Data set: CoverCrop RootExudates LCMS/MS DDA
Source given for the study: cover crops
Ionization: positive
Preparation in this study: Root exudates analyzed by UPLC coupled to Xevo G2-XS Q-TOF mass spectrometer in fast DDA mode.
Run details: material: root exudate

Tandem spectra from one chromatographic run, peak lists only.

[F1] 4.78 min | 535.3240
1) 107.089 Th, 33
2) 114.101 Th, 59
3) 138.047 Th, 38
4) 158.118 Th, 29
5) 199.120 Th, 33
6) 199.150 Th, 30
7) 203.106 Th, 37
8) 235.109 Th, 48
9) 237.092 Th, 35
10) 252.168 Th, 42
11) 256.145 Th, 40
12) 262.112 Th, 58
13) 263.058 Th, 34
14) 271.860 Th, 30
15) 274.118 Th, 37
16) 287.969 Th, 52
17) 294.174 Th, 37
18) 306.111 Th, 100
19) 307.148 Th, 37
20) 318.184 Th, 42
21) 349.087 Th, 33
22) 360.118 Th, 29
23) 382.204 Th, 29
24) 392.220 Th, 30
25) 394.680 Th, 30
26) 407.267 Th, 31
27) 419.178 Th, 40
28) 423.291 Th, 54
29) 435.335 Th, 58
30) 473.296 Th, 34
31) 477.844 Th, 28
32) 491.217 Th, 52
33) 508.184 Th, 30
34) 519.114 Th, 37
35) 521.294 Th, 33
36) 529.016 Th, 35

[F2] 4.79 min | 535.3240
1) 105.076 Th, 34
2) 123.120 Th, 35
3) 158.094 Th, 42
4) 169.106 Th, 60
5) 194.082 Th, 44
6) 201.127 Th, 66
7) 223.061 Th, 43
8) 226.066 Th, 46
9) 239.122 Th, 47
10) 241.093 Th, 60
11) 252.167 Th, 38
12) 280.087 Th, 35
13) 285.167 Th, 56
14) 314.212 Th, 51
15) 330.101 Th, 38
16) 359.215 Th, 42
17) 381.252 Th, 47
18) 383.196 Th, 60
19) 417.085 Th, 38
20) 425.666 Th, 87
21) 426.281 Th, 71
22) 435.317 Th, 61
23) 435.345 Th, 100
24) 451.701 Th, 70
25) 453.147 Th, 37
26) 462.092 Th, 79
27) 471.261 Th, 49
28) 477.235 Th, 47
29) 489.226 Th, 35
30) 494.662 Th, 44
31) 506.221 Th, 62
32) 517.123 Th, 38
33) 517.174 Th, 60
34) 517.309 Th, 49
35) 517.337 Th, 62
36) 518.203 Th, 51

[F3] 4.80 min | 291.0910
1) 119.088 Th, 6
2) 208.114 Th, 45
3) 221.120 Th, 9
4) 234.128 Th, 4
5) 262.125 Th, 7
6) 277.148 Th, 100

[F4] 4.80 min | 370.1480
1) 95.018 Th, 60
2) 97.065 Th, 75
3) 99.069 Th, 57
4) 111.048 Th, 51
5) 111.080 Th, 82
6) 112.111 Th, 100
7) 123.079 Th, 66
8) 131.086 Th, 76
9) 131.091 Th, 62
10) 133.090 Th, 77
11) 143.074 Th, 77
12) 145.020 Th, 77
13) 165.091 Th, 49
14) 168.082 Th, 77
15) 171.067 Th, 84
16) 175.048 Th, 51
17) 179.045 Th, 60
18) 180.939 Th, 51
19) 191.084 Th, 62
20) 191.109 Th, 66
21) 195.081 Th, 78
22) 201.078 Th, 69
23) 201.132 Th, 73
24) 209.097 Th, 62
25) 225.073 Th, 67
26) 227.127 Th, 51
27) 227.178 Th, 95
28) 233.064 Th, 75
29) 254.091 Th, 53
30) 255.930 Th, 55
31) 261.210 Th, 51
32) 262.219 Th, 53
33) 293.145 Th, 53
34) 308.085 Th, 73
35) 327.112 Th, 51
36) 352.239 Th, 60

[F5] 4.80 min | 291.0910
1) 208.113 Th, 37
2) 221.121 Th, 10
3) 277.147 Th, 100

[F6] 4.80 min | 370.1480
1) 69.033 Th, 63
2) 100.109 Th, 63
3) 112.038 Th, 70
4) 112.111 Th, 100
5) 112.119 Th, 52
6) 112.969 Th, 48
7) 113.066 Th, 90
8) 117.093 Th, 68
9) 137.094 Th, 59
10) 156.149 Th, 55
11) 159.002 Th, 66
12) 163.125 Th, 100
13) 174.150 Th, 48
14) 189.034 Th, 76
15) 189.134 Th, 48
16) 189.154 Th, 48
17) 191.101 Th, 50
18) 193.088 Th, 77
19) 195.101 Th, 92
20) 196.170 Th, 59
21) 198.154 Th, 83
22) 208.990 Th, 55
23) 228.141 Th, 66
24) 228.165 Th, 48
25) 230.221 Th, 52
26) 233.125 Th, 50
27) 253.154 Th, 77
28) 280.123 Th, 50
29) 288.156 Th, 57
30) 288.175 Th, 89
31) 294.223 Th, 57
32) 309.268 Th, 53
33) 312.154 Th, 70
34) 327.263 Th, 53
35) 352.186 Th, 96
36) 353.093 Th, 52

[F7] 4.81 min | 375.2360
1) 72.084 Th, 34
2) 91.058 Th, 61
3) 107.088 Th, 36
4) 115.058 Th, 31
5) 133.102 Th, 41
6) 147.080 Th, 85
7) 151.082 Th, 44
8) 159.085 Th, 60
9) 175.074 Th, 82
10) 178.133 Th, 35
11) 187.118 Th, 57
12) 194.105 Th, 30
13) 195.090 Th, 33
14) 195.118 Th, 38
15) 201.088 Th, 30
16) 202.121 Th, 38
17) 211.115 Th, 30
18) 213.126 Th, 32
19) 215.105 Th, 100
20) 215.114 Th, 40
21) 218.125 Th, 38
22) 227.108 Th, 61
23) 231.103 Th, 33
24) 244.113 Th, 31
25) 246.819 Th, 37
26) 247.024 Th, 38
27) 253.121 Th, 61
28) 259.112 Th, 33
29) 275.182 Th, 39
30) 287.163 Th, 68
31) 294.170 Th, 48
32) 304.205 Th, 38
33) 313.246 Th, 40
34) 340.226 Th, 40
35) 351.115 Th, 54
36) 358.244 Th, 83

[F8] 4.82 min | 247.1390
1) 77.040 Th, 10
2) 81.072 Th, 16
3) 83.050 Th, 12
4) 91.056 Th, 40
5) 105.068 Th, 36
6) 105.074 Th, 18
7) 107.088 Th, 36
8) 111.082 Th, 17
9) 117.070 Th, 15
10) 119.086 Th, 46
11) 121.105 Th, 33
12) 129.065 Th, 12
13) 130.076 Th, 15
14) 131.085 Th, 28
15) 131.095 Th, 11
16) 133.101 Th, 24
17) 134.102 Th, 12
18) 144.092 Th, 20
19) 145.102 Th, 75
20) 145.110 Th, 100
21) 146.110 Th, 15
22) 155.088 Th, 10
23) 159.113 Th, 18
24) 159.120 Th, 61
25) 161.129 Th, 12
26) 171.113 Th, 14
27) 173.135 Th, 12
28) 173.144 Th, 30
29) 185.054 Th, 12
30) 187.147 Th, 23
31) 187.155 Th, 23
32) 201.169 Th, 13
33) 203.116 Th, 23
34) 231.139 Th, 10
35) 232.094 Th, 11
36) 247.136 Th, 12

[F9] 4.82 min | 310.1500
1) 83.091 Th, 18
2) 100.117 Th, 12
3) 112.117 Th, 16
4) 114.057 Th, 19
5) 130.057 Th, 12
6) 139.084 Th, 24
7) 152.050 Th, 9
8) 159.091 Th, 21
9) 191.114 Th, 10
10) 207.109 Th, 10
11) 211.064 Th, 29
12) 212.125 Th, 10
13) 212.137 Th, 42
14) 226.123 Th, 10
15) 227.113 Th, 20
16) 228.105 Th, 43
17) 229.113 Th, 10
18) 237.144 Th, 13
19) 237.155 Th, 32
20) 237.163 Th, 14
21) 238.166 Th, 9
22) 247.128 Th, 10
23) 252.144 Th, 15
24) 253.106 Th, 16
25) 254.121 Th, 10
26) 266.125 Th, 39
27) 267.128 Th, 31
28) 275.076 Th, 13
29) 279.166 Th, 28
30) 280.141 Th, 19
31) 280.166 Th, 21
32) 281.163 Th, 10
33) 294.151 Th, 87
34) 294.167 Th, 33
35) 295.159 Th, 100
36) 310.149 Th, 10

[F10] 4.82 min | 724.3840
1) 89.059 Th, 10
2) 90.068 Th, 6
3) 103.039 Th, 85
4) 103.076 Th, 7
5) 115.963 Th, 7
6) 119.071 Th, 10
7) 120.082 Th, 5
8) 121.087 Th, 7
9) 133.090 Th, 35
10) 147.065 Th, 42
11) 148.070 Th, 7
12) 153.052 Th, 8
13) 163.095 Th, 6
14) 177.109 Th, 9
15) 191.087 Th, 10
16) 191.097 Th, 8
17) 207.118 Th, 6
18) 235.120 Th, 18
19) 236.159 Th, 6
20) 245.102 Th, 7
21) 279.143 Th, 23
22) 311.188 Th, 6
23) 323.181 Th, 12
24) 326.208 Th, 6
25) 367.216 Th, 6
26) 383.216 Th, 10
27) 508.170 Th, 12
28) 514.209 Th, 6
29) 561.264 Th, 7
30) 593.134 Th, 6
31) 617.309 Th, 7
32) 660.652 Th, 8
33) 689.426 Th, 16
34) 707.374 Th, 14
35) 709.386 Th, 6
36) 724.389 Th, 100

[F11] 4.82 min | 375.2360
1) 105.069 Th, 45
2) 119.086 Th, 47
3) 123.081 Th, 73
4) 131.082 Th, 43
5) 135.088 Th, 48
6) 141.096 Th, 44
7) 145.072 Th, 63
8) 147.118 Th, 47
9) 157.078 Th, 72
10) 171.093 Th, 46
11) 175.071 Th, 62
12) 175.114 Th, 67
13) 180.099 Th, 55
14) 189.102 Th, 42
15) 193.021 Th, 42
16) 199.113 Th, 67
17) 213.095 Th, 99
18) 215.104 Th, 44
19) 220.070 Th, 46
20) 221.146 Th, 43
21) 224.158 Th, 45
22) 227.063 Th, 43
23) 227.106 Th, 49
24) 241.130 Th, 58
25) 243.118 Th, 42
26) 248.170 Th, 55
27) 256.227 Th, 100
28) 259.167 Th, 52
29) 269.159 Th, 99
30) 274.154 Th, 53
31) 291.120 Th, 46
32) 293.937 Th, 44
33) 335.203 Th, 56
34) 340.222 Th, 61
35) 357.216 Th, 58
36) 375.235 Th, 45

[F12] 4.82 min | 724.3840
1) 100.111 Th, 9
2) 103.036 Th, 31
3) 103.042 Th, 100
4) 131.074 Th, 21
5) 133.083 Th, 15
6) 133.093 Th, 15
7) 147.067 Th, 73
8) 177.113 Th, 12
9) 191.083 Th, 20
10) 191.102 Th, 13
11) 221.136 Th, 22
12) 235.117 Th, 33
13) 235.132 Th, 22
14) 239.108 Th, 9
15) 251.150 Th, 10
16) 279.143 Th, 11
17) 279.154 Th, 31
18) 323.168 Th, 25
19) 323.184 Th, 17
20) 367.183 Th, 14
21) 367.202 Th, 9
22) 381.196 Th, 15
23) 383.252 Th, 15
24) 411.221 Th, 13
25) 411.239 Th, 18
26) 412.233 Th, 10
27) 456.159 Th, 19
28) 508.053 Th, 10
29) 578.757 Th, 30
30) 605.340 Th, 11
31) 633.377 Th, 13
32) 659.629 Th, 9
33) 707.370 Th, 22
34) 707.391 Th, 32
35) 716.815 Th, 9
36) 722.868 Th, 9
